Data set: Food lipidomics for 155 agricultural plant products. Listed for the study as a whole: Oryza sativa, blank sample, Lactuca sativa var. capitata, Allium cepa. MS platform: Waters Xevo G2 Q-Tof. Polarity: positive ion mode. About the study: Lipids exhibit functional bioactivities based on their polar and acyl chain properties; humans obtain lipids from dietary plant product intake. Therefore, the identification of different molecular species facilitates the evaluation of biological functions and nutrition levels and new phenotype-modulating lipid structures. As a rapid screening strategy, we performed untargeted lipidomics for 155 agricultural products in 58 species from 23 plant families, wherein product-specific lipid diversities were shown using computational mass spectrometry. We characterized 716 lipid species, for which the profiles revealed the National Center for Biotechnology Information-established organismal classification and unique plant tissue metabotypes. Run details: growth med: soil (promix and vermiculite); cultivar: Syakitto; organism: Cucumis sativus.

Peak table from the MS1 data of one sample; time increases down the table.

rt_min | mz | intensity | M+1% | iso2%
8.47 | 866.793 | 4.2e2 | - | -
8.48 | 170.130 | 1.6e3 | - | -
8.48 | 977.811 | 8.5e2 | - | -
8.48 | 199.171 | 5.7e2 | - | -
8.48 | 710.463 | 5.6e2 | - | -
8.48 | 129.105 | 5.0e2 | - | -
8.48 | 695.467 | 4.0e2 | - | -
8.49 | 784.555 | 4.1e2 | - | -
8.49 | 964.838 | 3.6e2 | - | -
8.49 | 893.540 | 1.3e3 | 56 | -
8.49 | 183.151 | 9.4e2 | - | -
8.49 | 1085.729 | 5.3e2 | - | -
8.49 | 863.798 | 4.8e2 | - | -
8.50 | 891.807 | 1.2e3 | - | -
8.50 | 114.092 | 8.4e2 | - | -
8.50 | 762.723 | 7.5e2 | - | -
8.50 | 301.215 | 6.6e2 | - | -
8.50 | 693.444 | 6.6e2 | - | -
8.50 | 714.506 | 5.6e2 | - | -
8.51 | 918.803 | 5.7e2 | 43 | -
8.51 | 1269.007 | 5.3e2 | - | -
8.51 | 784.588 | 3.7e2 | - | -
8.52 | 853.720 | 8.4e2 | - | -
8.52 | 979.884 | 3.8e2 | - | -
8.52 | 889.794 | 1.7e3 | - | -
8.52 | 171.151 | 7.2e2 | - | -
8.52 | 1143.361 | 5.2e2 | - | -
8.52 | 853.755 | 5.1e2 | - | -
8.52 | 863.782 | 5.0e2 | - | -
8.52 | 713.488 | 4.8e2 | - | -
8.52 | 715.506 | 4.3e2 | - | -
8.52 | 869.688 | 3.6e2 | - | -
8.53 | 767.655 | 6.8e2 | - | -
8.53 | 1144.365 | 6.8e2 | - | -
8.53 | 710.484 | 5.9e2 | 57 | -
8.53 | 1143.379 | 5.3e2 | 73 | -
8.53 | 137.112 | 4.5e2 | - | -
8.53 | 878.826 | 4.0e2 | - | -
8.53 | 879.817 | 3.7e2 | - | -
8.53 | 782.753 | 1.3e3 | 53 | -
8.53 | 877.801 | 9.8e2 | - | -
8.53 | 927.819 | 5.1e2 | - | -
8.53 | 129.102 | 4.8e2 | - | -
8.53 | 796.722 | 4.5e2 | - | -
8.53 | 1142.372 | 4.5e2 | - | -
8.54 | 919.828 | 5.9e2 | - | -
8.54 | 864.818 | 4.8e2 | - | -
8.54 | 965.861 | 4.0e2 | - | -
8.54 | 892.539 | 3.8e2 | - | -
8.55 | 891.803 | 1.2e3 | 54 | -
8.55 | 704.612 | 1.1e3 | - | -
8.55 | 965.830 | 6.7e2 | - | -
8.55 | 838.769 | 6.5e2 | - | -
8.55 | 853.792 | 6.1e2 | - | -
8.55 | 711.460 | 5.0e2 | - | -
8.55 | 811.756 | 1.7e3 | - | -
8.55 | 757.548 | 8.2e2 | - | -
8.55 | 142.126 | 6.6e2 | - | -
8.55 | 392.285 | 5.9e2 | - | -
8.55 | 780.542 | 5.8e2 | - | -
8.55 | 994.828 | 4.6e2 | - | -
8.55 | 575.509 | 4.3e2 | - | -
8.55 | 880.762 | 3.9e2 | - | -
8.56 | 872.576 | 1.0e3 | - | -
8.56 | 953.890 | 7.9e2 | - | -
8.56 | 155.121 | 6.3e2 | - | -
8.56 | 778.545 | 4.9e2 | - | -
8.56 | 199.173 | 4.6e2 | - | -
8.56 | 893.816 | 4.4e2 | - | -
8.56 | 545.510 | 1.7e3 | 55 | -
8.56 | 762.704 | 5.1e2 | - | -
8.56 | 713.499 | 4.6e2 | - | -
8.56 | 823.755 | 3.9e2 | - | -
8.56 | 967.876 | 3.5e2 | - | -
8.57 | 916.820 | 1.5e3 | - | -
8.57 | 712.478 | 9.6e2 | - | -
8.57 | 782.770 | 9.3e2 | - | -
8.57 | 804.744 | 7.7e2 | - | -
8.57 | 902.789 | 5.4e2 | - | -
8.57 | 688.643 | 8.5e2 | - | -
8.57 | 862.784 | 4.2e2 | - | -
8.58 | 670.621 | 4.8e2 | - | -
8.58 | 538.446 | 4.2e2 | - | -
8.58 | 892.799 | 8.3e2 | - | -
8.58 | 824.752 | 7.3e2 | - | -
8.58 | 878.799 | 5.3e2 | - | -
8.58 | 991.861 | 3.6e2 | - | -
8.59 | 535.432 | 4.2e2 | - | -
8.59 | 411.388 | 3.5e2 | - | -
8.59 | 993.870 | 3.5e2 | - | -
8.59 | 728.661 | 1.5e3 | - | -
8.59 | 714.670 | 8.7e2 | - | -
8.59 | 171.148 | 7.7e2 | - | -
8.59 | 688.672 | 4.7e2 | - | -
8.59 | 669.620 | 1.3e3 | - | -
8.59 | 782.739 | 7.9e2 | - | -
8.59 | 926.796 | 6.6e2 | 33 | -
8.59 | 783.759 | 6.4e2 | - | -
8.59 | 714.518 | 6.2e2 | - | -
8.59 | 691.496 | 5.2e2 | - | -
8.59 | 995.839 | 5.1e2 | - | -
8.59 | 139.127 | 3.9e2 | - | -
8.59 | 692.605 | 3.5e2 | - | -
8.60 | 706.632 | 9.2e2 | - | -
8.60 | 762.714 | 7.4e2 | 57 | -
8.60 | 756.685 | 4.6e2 | - | -
8.60 | 279.164 | 4.1e2 | - | -
8.60 | 907.515 | 3.6e2 | - | -
8.60 | 692.519 | 3.6e2 | - | -
8.60 | 746.673 | 1.2e3 | 51 | -
8.60 | 732.658 | 7.4e2 | - | -
8.60 | 573.491 | 4.6e2 | - | -
8.60 | 804.749 | 3.7e2 | - | -
8.60 | 862.772 | 3.6e2 | - | -
8.60 | 1050.946 | 3.6e2 | - | -
8.61 | 848.748 | 1.7e3 | - | -
8.61 | 728.690 | 1.5e3 | 60 | -
8.61 | 832.726 | 5.9e2 | - | -
8.61 | 996.873 | 4.3e2 | - | -
8.61 | 712.662 | 3.6e2 | - | -
8.61 | 902.813 | 1.0e3 | - | -
8.61 | 822.755 | 5.5e2 | - | -
8.61 | 894.522 | 5.2e2 | - | -
8.61 | 778.551 | 3.5e2 | - | -
8.62 | 878.809 | 8.0e2 | - | -
8.62 | 689.494 | 7.1e2 | - | -
8.62 | 979.895 | 7.0e2 | - | -
8.62 | 762.694 | 5.0e2 | - | -
8.62 | 338.336 | 5.0e2 | - | -
8.62 | 149.024 | 1.1e3 | - | -
8.62 | 1036.905 | 8.2e2 | - | -
8.62 | 796.724 | 5.3e2 | - | -
8.62 | 709.593 | 5.1e2 | - | -
8.62 | 1051.918 | 4.7e2 | - | -
8.62 | 864.785 | 4.2e2 | 74 | -
8.62 | 712.672 | 3.7e2 | - | -
8.63 | 978.879 | 9.8e2 | 57 | -
8.63 | 714.506 | 9.3e2 | - | -
8.63 | 747.683 | 7.6e2 | 56 | -
8.63 | 756.558 | 7.2e2 | - | -
8.63 | 692.627 | 6.8e2 | - | -
8.63 | 199.170 | 4.0e2 | - | -
8.63 | 395.365 | 1.3e3 | - | -
8.63 | 673.589 | 1.2e3 | - | -
8.63 | 690.503 | 1.1e3 | 33 | -
8.63 | 831.715 | 6.2e2 | - | -
8.63 | 139.121 | 5.2e2 | - | -
8.63 | 895.545 | 4.9e2 | - | -
8.63 | 167.035 | 3.9e2 | - | -
8.63 | 890.785 | 3.6e2 | - | -
8.63 | 410.386 | 1.8e3 | - | -
8.63 | 190.959 | 1.1e3 | - | -
8.63 | 1036.886 | 1.1e3 | - | -
8.63 | 183.149 | 7.8e2 | - | -
8.63 | 810.771 | 6.2e2 | - | -
8.63 | 778.511 | 5.7e2 | - | -
8.63 | 837.710 | 4.5e2 | - | -
8.63 | 925.577 | 3.7e2 | - | -
8.64 | 712.494 | 1.2e3 | 37 | -
8.64 | 996.860 | 7.6e2 | - | -
8.64 | 450.360 | 4.7e2 | - | -
8.64 | 980.895 | 4.2e2 | - | -
8.64 | 782.565 | 3.5e2 | - | -
8.64 | 915.831 | 8.8e2 | - | -
8.64 | 149.027 | 7.7e2 | - | -
8.64 | 1037.920 | 6.2e2 | 32 | -
8.64 | 879.770 | 6.1e2 | - | -
8.64 | 966.821 | 4.0e2 | - | -
8.65 | 837.763 | 9.8e2 | - | -
8.65 | 996.876 | 9.4e2 | - | -
8.65 | 711.470 | 4.9e2 | - | -
8.65 | 832.719 | 4.2e2 | - | -
8.65 | 959.819 | 5.5e2 | - | -
8.65 | 1022.880 | 4.7e2 | - | -
8.65 | 427.382 | 4.6e2 | - | -
8.66 | 188.960 | 1.2e3 | - | -
8.66 | 690.512 | 1.1e3 | - | -
8.66 | 710.681 | 9.1e2 | - | -
8.66 | 658.645 | 7.6e2 | - | -
8.66 | 1005.872 | 5.1e2 | - | -
8.66 | 671.445 | 4.6e2 | - | -
8.67 | 732.656 | 7.1e2 | - | -
8.67 | 894.541 | 7.0e2 | - | -
8.67 | 151.127 | 4.5e2 | - | -
8.67 | 688.493 | 1.5e3 | 38 | -
8.67 | 836.758 | 1.1e3 | - | -
8.67 | 1035.874 | 9.4e2 | - | -
8.67 | 835.722 | 8.8e2 | - | -
8.67 | 758.559 | 7.0e2 | - | -
8.67 | 674.592 | 5.3e2 | - | -
8.67 | 727.668 | 4.1e2 | - | -
8.68 | 915.810 | 1.5e3 | - | -
8.68 | 903.809 | 8.5e2 | - | -
8.68 | 149.936 | 7.8e2 | - | -
8.68 | 750.719 | 4.9e2 | 47 | -
8.68 | 396.370 | 3.6e2 | - | -
8.69 | 917.829 | 1.3e3 | - | -
8.69 | 188.963 | 5.8e2 | - | -
8.69 | 450.367 | 4.2e2 | - | -
8.69 | 114.096 | 8.3e2 | - | -
8.69 | 158.156 | 5.1e2 | - | -
8.69 | 990.860 | 4.7e2 | - | -
8.69 | 538.441 | 4.1e2 | - | -
8.69 | 893.531 | 1.3e3 | 67 | -
8.69 | 395.368 | 5.1e2 | - | -
8.69 | 687.619 | 4.5e2 | - | -
8.70 | 199.173 | 4.8e2 | - | -
8.70 | 907.510 | 4.7e2 | - | -
8.70 | 880.747 | 4.6e2 | - | -
8.70 | 797.517 | 1.0e3 | - | -
8.70 | 907.527 | 8.3e2 | - | -
8.70 | 716.510 | 4.2e2 | - | -
8.71 | 942.834 | 1.2e3 | 40 | -
8.71 | 756.549 | 9.5e2 | 64 | -
8.71 | 780.549 | 7.6e2 | - | -
8.71 | 800.753 | 5.3e2 | - | -
8.71 | 712.678 | 4.0e2 | - | -
8.71 | 848.757 | 3.8e2 | 81 | -
8.71 | 689.496 | 8.2e2 | - | -
8.71 | 801.748 | 5.0e2 | - | -
8.71 | 873.591 | 4.3e2 | - | -
8.71 | 713.502 | 3.8e2 | - | -
8.72 | 941.838 | 7.4e2 | - | -
8.72 | 155.119 | 6.6e2 | - | -
8.72 | 142.120 | 6.3e2 | - | -
8.72 | 710.672 | 5.8e2 | - | -
8.72 | 870.633 | 4.2e2 | - | -
8.72 | 852.790 | 4.2e2 | - | -
8.72 | 695.448 | 4.0e2 | - | -
8.72 | 746.681 | 1.2e3 | - | -
8.72 | 747.665 | 9.7e2 | - | -
8.72 | 171.153 | 5.9e2 | - | -
8.72 | 964.820 | 5.3e2 | - | -
8.72 | 745.651 | 5.1e2 | - | -
8.72 | 848.778 | 4.4e2 | - | -
8.72 | 137.106 | 4.2e2 | - | -
8.73 | 732.665 | 7.2e2 | 74 | -
8.73 | 810.734 | 3.7e2 | - | -
8.73 | 756.535 | 6.2e2 | - | -
8.73 | 156.139 | 5.4e2 | - | -
8.73 | 850.793 | 5.0e2 | - | -
8.73 | 928.827 | 3.6e2 | - | -
8.73 | 690.504 | 1.3e3 | - | -
8.73 | 780.530 | 8.6e2 | - | -
8.73 | 710.484 | 8.6e2 | - | -
8.73 | 894.536 | 8.0e2 | - | -
8.73 | 863.791 | 7.3e2 | - | -
8.73 | 139.125 | 6.1e2 | - | -
8.73 | 713.471 | 4.2e2 | - | -
8.73 | 944.845 | 4.2e2 | - | -
8.73 | 822.768 | 3.8e2 | - | -
8.74 | 671.464 | 8.1e2 | - | -
8.74 | 866.816 | 6.3e2 | - | -
8.74 | 823.747 | 4.7e2 | - | -
8.74 | 842.751 | 3.6e2 | - | -
8.74 | 941.845 | 7.4e2 | - | -
8.74 | 129.104 | 6.2e2 | - | -
8.74 | 338.338 | 4.7e2 | - | -
8.75 | 688.600 | 9.4e2 | - | -
8.75 | 732.657 | 8.7e2 | - | -
8.75 | 766.647 | 4.9e2 | - | -
8.75 | 953.847 | 4.6e2 | - | -
8.75 | 170.152 | 3.5e2 | - | -
8.75 | 746.671 | 1.5e3 | - | -
8.75 | 756.512 | 9.4e2 | - | -
8.76 | 907.514 | 7.2e2 | - | -
8.76 | 691.511 | 7.1e2 | - | -
8.76 | 745.648 | 5.6e2 | - | -
8.76 | 427.375 | 5.2e2 | - | -
8.76 | 796.754 | 5.0e2 | - | -
8.76 | 836.766 | 4.8e2 | - | -
8.76 | 810.748 | 4.7e2 | - | -
8.76 | 706.638 | 1.5e3 | - | -
8.76 | 938.823 | 4.8e2 | - | -
8.76 | 1010.956 | 4.5e2 | - | -
8.77 | 732.650 | 1.0e3 | - | -
8.77 | 850.755 | 6.8e2 | - | -
8.77 | 895.546 | 6.6e2 | - | -
8.77 | 747.682 | 5.9e2 | - | -
8.77 | 693.446 | 5.6e2 | - | -
8.77 | 928.814 | 4.1e2 | - | -
8.77 | 757.555 | 4.0e2 | - | -
8.77 | 810.764 | 3.9e2 | - | -
8.77 | 710.469 | 1.0e3 | - | -
8.77 | 862.775 | 9.5e2 | - | -
8.77 | 826.774 | 8.7e2 | - | -
8.77 | 822.742 | 4.3e2 | - | -
8.77 | 687.612 | 4.0e2 | - | -
8.77 | 167.036 | 3.7e2 | - | -
8.78 | 952.858 | 7.3e2 | 50 | -
8.78 | 169.135 | 1.5e3 | - | -
8.78 | 149.933 | 1.3e3 | - | -
8.78 | 950.813 | 1.1e3 | - | -
8.78 | 865.786 | 5.9e2 | - | -
8.78 | 695.449 | 5.8e2 | - | -
8.78 | 939.810 | 5.3e2 | - | -
8.78 | 848.771 | 3.5e2 | - | -
8.78 | 147.933 | 1.1e3 | - | -
8.78 | 950.832 | 9.5e2 | 66 | -
8.78 | 692.620 | 6.2e2 | - | -
8.78 | 953.889 | 5.2e2 | - | -
8.78 | 995.840 | 3.6e2 | - | -
8.78 | 952.885 | 3.6e2 | - | -
8.79 | 170.131 | 1.5e3 | - | -
8.79 | 678.617 | 9.2e2 | 55 | -
8.79 | 992.857 | 7.1e2 | - | -
8.79 | 1021.869 | 5.3e2 | - | -
8.79 | 674.600 | 5.1e2 | - | -
8.79 | 1319.385 | 3.8e2 | - | -
8.80 | 450.357 | 5.2e2 | - | -
8.80 | 748.614 | 4.8e2 | - | -
8.80 | 747.670 | 4.7e2 | 55 | -
8.80 | 938.804 | 7.0e2 | - | -
8.80 | 396.373 | 6.4e2 | - | -
8.80 | 128.105 | 5.1e2 | - | -
8.80 | 778.524 | 4.8e2 | - | -
8.81 | 199.172 | 5.4e2 | - | -
8.81 | 993.897 | 3.5e2 | - | -
8.81 | 712.487 | 1.3e3 | - | -
8.81 | 170.133 | 1.2e3 | - | -
8.81 | 183.150 | 7.4e2 | - | -
8.81 | 171.150 | 5.4e2 | - | -
8.81 | 129.108 | 4.4e2 | - | -
8.81 | 996.860 | 4.4e2 | - | -
8.81 | 1318.370 | 4.2e2 | - | -
8.81 | 538.433 | 4.1e2 | - | -
8.81 | 757.543 | 3.7e2 | - | -
8.82 | 732.661 | 8.8e2 | 47 | -
8.82 | 747.615 | 8.3e2 | - | -
8.82 | 301.219 | 4.4e2 | - | -
8.82 | 756.561 | 7.9e2 | - | -
8.82 | 139.121 | 5.8e2 | - | -
8.82 | 279.159 | 4.6e2 | - | -
8.82 | 673.559 | 3.9e2 | - | -
8.82 | 1000.934 | 3.7e2 | - | -
8.82 | 826.752 | 4.0e2 | - | -
8.82 | 714.470 | 4.0e2 | - | -
8.82 | 142.123 | 4.0e2 | - | -
8.82 | 715.496 | 3.8e2 | - | -
8.82 | 1036.889 | 3.8e2 | - | -
8.82 | 396.367 | 3.5e2 | - | -
8.83 | 994.850 | 6.9e2 | - | -
8.83 | 867.817 | 5.3e2 | - | -
8.83 | 865.788 | 4.1e2 | - | -
8.83 | 802.733 | 3.9e2 | - | -
8.84 | 853.790 | 7.6e2 | - | -
8.84 | 995.881 | 4.2e2 | - | -
8.84 | 779.494 | 3.6e2 | - | -
8.84 | 1000.969 | 3.9e2 | - | -
8.85 | 893.539 | 1.1e3 | - | -
8.85 | 778.540 | 9.4e2 | - | -
8.85 | 395.373 | 8.4e2 | - | -
8.85 | 692.621 | 8.3e2 | - | -
8.85 | 758.561 | 7.0e2 | - | -
8.85 | 757.557 | 5.5e2 | - | -
8.85 | 853.807 | 4.8e2 | - | -
8.85 | 170.156 | 3.5e2 | - | -
8.85 | 892.819 | 1.1e3 | 48 | -
8.85 | 712.491 | 1.0e3 | 55 | -
8.85 | 1007.879 | 9.9e2 | - | -
8.85 | 893.558 | 9.6e2 | - | -
8.85 | 392.283 | 5.9e2 | - | -
8.85 | 758.586 | 5.7e2 | - | -
8.85 | 756.533 | 5.0e2 | - | -
8.85 | 450.355 | 4.0e2 | - | -
8.85 | 826.767 | 3.6e2 | - | -
8.86 | 710.485 | 8.2e2 | - | -
8.86 | 967.818 | 7.0e2 | - | -
8.86 | 1280.338 | 6.1e2 | 72 | -
8.86 | 396.371 | 5.9e2 | - | -
8.86 | 679.617 | 4.4e2 | - | -
8.86 | 207.161 | 3.5e2 | - | -
8.86 | 169.136 | 1.6e3 | - | -
8.86 | 926.823 | 1.3e3 | 85 | -
8.86 | 1064.933 | 1.2e3 | - | -
8.86 | 427.377 | 7.5e2 | - | -
8.86 | 1000.951 | 3.9e2 | - | -
8.86 | 691.496 | 3.8e2 | - | -
8.87 | 840.757 | 1.1e3 | 71 | -
8.87 | 1063.932 | 9.2e2 | - | -
8.87 | 891.802 | 1.2e3 | - | -
8.87 | 840.743 | 7.6e2 | - | -
8.87 | 918.811 | 3.7e2 | - | -
8.87 | 695.569 | 3.6e2 | - | -
8.87 | 892.533 | 4.3e2 | - | -
8.88 | 147.936 | 1.1e3 | - | -
8.88 | 749.625 | 9.6e2 | 64 | -
8.88 | 1278.345 | 7.4e2 | - | -
8.88 | 1050.931 | 4.2e2 | - | -
8.88 | 992.836 | 8.6e2 | - | -
8.88 | 1065.933 | 6.8e2 | 75 | -
8.88 | 700.662 | 5.9e2 | - | -
8.88 | 994.864 | 5.2e2 | - | -
8.88 | 114.090 | 4.8e2 | - | -
8.88 | 779.531 | 4.8e2 | - | -
8.89 | 688.483 | 1.3e3 | - | -
8.89 | 1217.395 | 6.7e2 | - | -
8.89 | 1004.859 | 6.0e2 | - | -
8.89 | 866.803 | 4.6e2 | - | -
8.89 | 450.352 | 4.1e2 | - | -
